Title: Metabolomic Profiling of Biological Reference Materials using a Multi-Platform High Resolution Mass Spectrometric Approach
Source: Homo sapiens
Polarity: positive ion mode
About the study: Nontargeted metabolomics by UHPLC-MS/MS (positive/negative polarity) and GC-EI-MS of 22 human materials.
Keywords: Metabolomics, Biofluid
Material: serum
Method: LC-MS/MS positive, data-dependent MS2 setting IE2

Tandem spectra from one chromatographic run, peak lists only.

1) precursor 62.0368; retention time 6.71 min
51.2480 5
62.0368 100

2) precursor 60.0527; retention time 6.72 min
59.9303 1
60.0446 36
60.0527 100
60.0809 51

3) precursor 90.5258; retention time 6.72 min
55.9347 3
61.0106 5
62.9899 5
65.0387 5
70.0651 2
71.9292 8
72.0807 23
72.9370 100
73.0467 25
79.0209 7
81.0002 3

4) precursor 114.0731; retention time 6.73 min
55.9346 1
68.0496 2
72.0807 4
72.9371 100
73.0468 5
86.0711 2
90.9475 68
91.0572 19
108.9581 18

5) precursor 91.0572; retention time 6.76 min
55.0544 2
55.9347 3
61.0106 4
62.9898 5
65.0387 4
72.9371 95
73.0468 30
75.0259 2
79.0209 5
81.0002 4
91.0579 100

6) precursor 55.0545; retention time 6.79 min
50.9467 1
51.0232 2
53.0025 17
53.0389 37
55.0545 100

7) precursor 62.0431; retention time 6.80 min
54.3983 3
55.3419 3
60.1271 3
62.0432 100

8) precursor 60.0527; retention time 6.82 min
54.0059 1
55.9794 1
60.0527 100

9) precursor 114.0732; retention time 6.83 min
55.9346 2
68.0497 2
72.0808 4
72.9371 100
73.0467 5
86.0712 3
90.9476 69
91.0572 18
108.9582 18

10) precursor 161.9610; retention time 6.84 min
55.9347 100
72.9370 16
73.9450 7
90.9476 33
107.9503 6
108.9582 9
114.9561 27
115.9636 14
116.9717 35
117.9797 37
118.9424 7
125.9608 14
132.9669 25
133.9741 7
135.9455 29
136.9527 10
153.9556 24
161.9604 13

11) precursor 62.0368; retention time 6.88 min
56.3176 5
62.0368 100

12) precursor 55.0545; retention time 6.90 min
51.0233 2
53.0025 15
53.0389 37
55.0545 100

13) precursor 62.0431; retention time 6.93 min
51.7294 4
62.0432 100

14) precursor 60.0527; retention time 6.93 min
54.0058 1
60.0527 100

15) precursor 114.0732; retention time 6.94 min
55.0544 1
55.9346 2
68.0495 5
72.0807 5
72.9371 100
73.0467 8
79.0208 1
86.0598 2
86.0712 3
90.9476 67
91.0573 33
108.9582 16

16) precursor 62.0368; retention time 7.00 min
52.3489 6
62.0369 100

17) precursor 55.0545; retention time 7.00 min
51.9234 1
53.0025 15
53.0389 38
55.0545 100

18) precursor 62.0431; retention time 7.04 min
51.2967 3
58.0023 3
58.0228 4
62.0432 100

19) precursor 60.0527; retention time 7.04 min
52.9955 1
54.0058 1
56.0424 1
60.0527 100

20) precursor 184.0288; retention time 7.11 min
86.0962 1
89.0149 1
112.0756 3
138.0545 1
141.9786 1
148.0390 9
148.0518 2
151.0177 1
152.9865 1
161.0293 1
166.0187 18
166.0496 67
179.0129 1
184.0289 100

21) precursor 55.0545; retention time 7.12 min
51.0232 2
53.0025 18
53.0389 39
55.0545 100

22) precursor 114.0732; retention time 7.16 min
55.9346 2
68.0494 1
72.0808 2
72.9371 100
73.0468 3
86.0711 1
90.9476 68
91.0573 13
108.9582 17

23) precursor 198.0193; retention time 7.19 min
51.0256 2
64.0367 2
65.0574 2
137.9871 100
147.8878 2
174.9846 2
180.0085 15
198.0193 58

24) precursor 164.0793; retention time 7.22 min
50.9207 5
55.9347 33
69.9401 6
72.9371 15
78.0995 5
90.9477 22
91.0055 8
100.0241 13
100.9202 5
105.9346 16
109.1446 7
118.9425 13
123.9452 21
135.9453 21
136.9527 10
140.9820 9
153.9558 14
164.0800 100

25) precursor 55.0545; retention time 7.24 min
51.0232 2
53.0025 21
53.0389 38
55.0545 100

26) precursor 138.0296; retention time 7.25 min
55.9346 87
68.0131 40
70.9579 4
71.9290 3
73.9453 3
82.0732 4
88.9683 15
91.1133 4
92.0073 3
96.0887 7
102.0106 5
103.0180 3
110.0602 4
114.9705 22
120.9865 3
121.0284 6
128.9504 87
138.0297 100

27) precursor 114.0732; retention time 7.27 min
55.9346 2
72.0808 2
72.9371 100
73.0467 4
90.9476 64
91.0572 14
108.9582 17

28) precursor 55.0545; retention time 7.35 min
51.0234 2
53.0025 17
53.0389 37
55.0545 100

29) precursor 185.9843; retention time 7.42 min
61.8911 33
85.0284 69
113.9637 86
113.9770 36
114.0550 100
120.0659 34
126.0546 72
140.0704 55

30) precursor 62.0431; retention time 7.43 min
55.3206 4
59.5213 10
62.0432 100

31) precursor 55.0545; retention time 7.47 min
51.0233 2
53.0025 17
53.0389 40
55.0545 100

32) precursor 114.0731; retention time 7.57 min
55.9347 1
68.0495 3
70.0651 1
72.0808 3
72.9371 100
73.0467 4
86.0713 1
90.9476 66
91.0573 16
108.9581 16

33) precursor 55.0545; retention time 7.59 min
51.0233 1
53.0025 17
53.0389 33
55.0545 100

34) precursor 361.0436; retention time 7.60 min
56.0034 3
67.0560 4
109.1381 4
162.0604 4
174.0429 5
238.0721 4
239.0557 18
240.0638 6
272.0340 6
275.0323 19
282.0618 12
283.0711 11
316.0228 82
325.0672 5
326.0750 41
361.0441 100

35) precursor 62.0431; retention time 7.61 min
50.2647 3
58.9977 3
59.5213 11
62.0432 100

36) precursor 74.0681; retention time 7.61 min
56.0497 18
56.0578 100
57.0337 8
59.5213 11
60.5199 5
68.0748 4
68.5263 10
69.5252 5
71.0292 11
74.0681 32

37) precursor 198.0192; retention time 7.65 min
137.9871 100
180.0088 16
198.0193 47

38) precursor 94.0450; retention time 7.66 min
53.0389 8
57.0576 4
71.0291 100
80.0343 45
88.1008 4
89.0397 4
92.0522 5
92.0812 4

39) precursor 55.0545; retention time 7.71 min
50.0154 1
51.0233 1
53.0025 21
53.0389 41
55.0545 100

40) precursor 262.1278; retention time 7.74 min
118.0860 3
120.0566 1
135.0677 8
190.1072 12
198.9569 4
202.9523 17
215.9839 100
226.9522 10
238.9729 3
244.9626 38
262.1279 33

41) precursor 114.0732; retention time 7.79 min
55.9347 1
68.0494 2
72.0807 2
72.9370 100
73.0467 5
86.0713 2
90.9475 64
91.0572 24
108.9582 18

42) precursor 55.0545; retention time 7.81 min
51.0233 1
53.0025 17
53.0389 36
55.0545 100

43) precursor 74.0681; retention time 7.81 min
54.0421 5
56.0498 26
56.0579 100
57.0339 11
57.0450 6
58.9982 4
59.0188 4
59.5213 10
68.5265 9
71.0292 7
74.0680 31

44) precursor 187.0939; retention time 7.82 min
55.9346 6
83.0852 4
88.0215 23
90.9478 2
105.9347 5
123.9448 7
125.9605 2
128.9508 5
135.9451 4
136.9534 2
142.0682 2
144.9604 2
146.9611 6
153.9565 2
163.9396 12
170.0006 3
181.9504 10
187.0939 100

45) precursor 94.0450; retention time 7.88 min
53.0389 5
71.0291 100
72.0311 3
80.0343 31
81.0410 3
92.0524 4
92.0792 3

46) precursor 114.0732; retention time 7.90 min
55.9346 1
68.0496 2
72.0808 3
72.9371 100
73.0467 6
86.0712 1
90.9476 64
91.0573 25
108.9581 17

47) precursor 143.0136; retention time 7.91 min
87.9949 2
88.9980 2
115.0056 34
116.0092 100
119.9876 1
120.0235 4
137.9985 1

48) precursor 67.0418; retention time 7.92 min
52.5273 11
53.0024 28
56.4261 12
56.9649 38
63.0947 12
65.0387 100

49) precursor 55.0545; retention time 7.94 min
51.0234 1
53.0025 16
53.0389 38
55.0545 100

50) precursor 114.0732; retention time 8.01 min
55.0545 1
55.9346 1
68.0496 2
72.0808 3
72.9371 100
73.0468 6
73.0647 3
86.0713 1
90.9476 67
91.0573 25
108.9582 17

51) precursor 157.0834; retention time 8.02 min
53.9393 3
56.9650 6
72.0806 1
74.9308 3
74.9375 17
86.9737 1
90.9475 1
92.9478 9
110.9584 3
111.9941 2
113.9637 3
115.9640 65
116.9726 1
126.9558 3
133.9747 30
144.9656 4
151.9606 2
157.0834 100

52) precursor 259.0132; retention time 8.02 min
50.0003 26
58.0653 100
113.0344 68
117.9593 31
195.0717 55
195.7647 28
205.9864 59
235.9965 31

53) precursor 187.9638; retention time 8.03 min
55.9347 2
70.0413 28
160.9530 86
163.0470 1
170.1163 2
187.9639 100

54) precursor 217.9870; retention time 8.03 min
53.9471 5
54.0722 5
59.9164 7
70.0413 100
88.9045 7
90.9475 17
171.9812 11
200.1282 10
205.9873 22

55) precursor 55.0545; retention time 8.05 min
51.0233 2
53.0025 17
53.0389 42
55.0545 100

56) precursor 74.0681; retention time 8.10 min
56.0498 16
56.0578 100
57.0338 5
59.5213 8
60.5201 3
71.0290 6
72.0277 3
74.0680 23

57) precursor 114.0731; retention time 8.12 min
55.9346 1
68.0494 1
72.0807 2
72.9370 100
73.0467 6
86.0712 1
90.9475 64
91.0572 24
108.9581 16

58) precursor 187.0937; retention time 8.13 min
55.9347 9
83.0855 3
88.0214 24
90.9473 5
105.9346 6
122.9992 4
123.9452 7
128.9505 6
135.9449 4
136.9533 4
146.9613 7
150.9942 4
152.0018 5
153.9558 3
158.9764 4
163.9394 14
181.9509 13
187.0938 100

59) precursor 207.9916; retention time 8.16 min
54.9072 2
112.1463 2
132.0439 8
133.0520 12
142.0228 7
162.9695 5
170.0178 7
171.0257 24
184.9685 3
190.9648 2
191.0328 4
207.9915 100

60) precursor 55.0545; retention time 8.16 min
51.0234 1
53.0025 18
53.0389 40
55.0545 100

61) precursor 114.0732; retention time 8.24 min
55.9346 1
68.0495 2
72.0807 3
72.9371 100
73.0467 8
86.0712 2
90.9476 65
91.0572 31
108.9581 16

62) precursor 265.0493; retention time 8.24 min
61.0400 3
91.0711 2
177.0234 10
189.0437 6
190.0266 9
203.0298 3
204.0786 2
204.9628 5
218.0412 32
221.0409 100
221.9896 6
235.0515 8
237.0639 2
246.9283 2
247.0394 3
265.0497 36

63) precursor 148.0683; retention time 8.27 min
55.9347 43
57.0338 29
79.9553 26
86.0674 29
86.0964 70
97.0074 100
129.9514 29

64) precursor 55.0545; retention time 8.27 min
51.0232 2
53.0025 18
53.0389 40
55.0545 100

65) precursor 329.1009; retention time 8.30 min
59.0732 4
72.0807 3
158.0488 2
176.0593 7
184.0273 7
202.0383 50
220.0489 100
220.0704 4
238.0589 3
244.0840 3
255.1014 8
262.0957 2
273.1117 9
283.0143 5
301.1063 6
319.1177 3
319.9279 2
329.1019 20

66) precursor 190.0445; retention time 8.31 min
70.0651 2
107.0492 10
149.0228 2
162.0547 33
167.0553 3
190.0450 100

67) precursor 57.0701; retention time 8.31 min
53.0026 100

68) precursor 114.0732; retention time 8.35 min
55.9346 1
68.0496 2
72.0808 3
72.9371 100
73.0467 9
86.0709 2
90.9476 64
91.0573 32
108.9581 17

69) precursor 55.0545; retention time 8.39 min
51.0233 2
53.0025 20
53.0389 38
55.0545 100

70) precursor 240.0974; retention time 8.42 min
72.0807 36
75.9242 5
95.0240 14
96.0958 5
111.8646 5
113.0345 90
166.0971 57
174.9624 7
194.0922 100
197.1617 5
219.2378 5
222.0873 8
240.0998 77

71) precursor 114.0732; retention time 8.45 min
55.9346 1
68.0495 2
72.0808 4
72.9371 100
73.0468 11
86.0712 2
90.9476 67
91.0573 41
108.9582 16

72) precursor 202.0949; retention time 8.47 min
57.0140 4
130.8801 5
178.9566 7
179.0305 9
202.0957 100

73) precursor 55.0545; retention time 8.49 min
51.0233 2
53.0025 17
53.0389 38
55.0545 100

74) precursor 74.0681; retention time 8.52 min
50.0192 4
56.0497 19
56.0579 100
57.0337 9
59.0779 4
59.5214 16
60.0216 4
68.5265 12
71.0289 13
74.0680 28
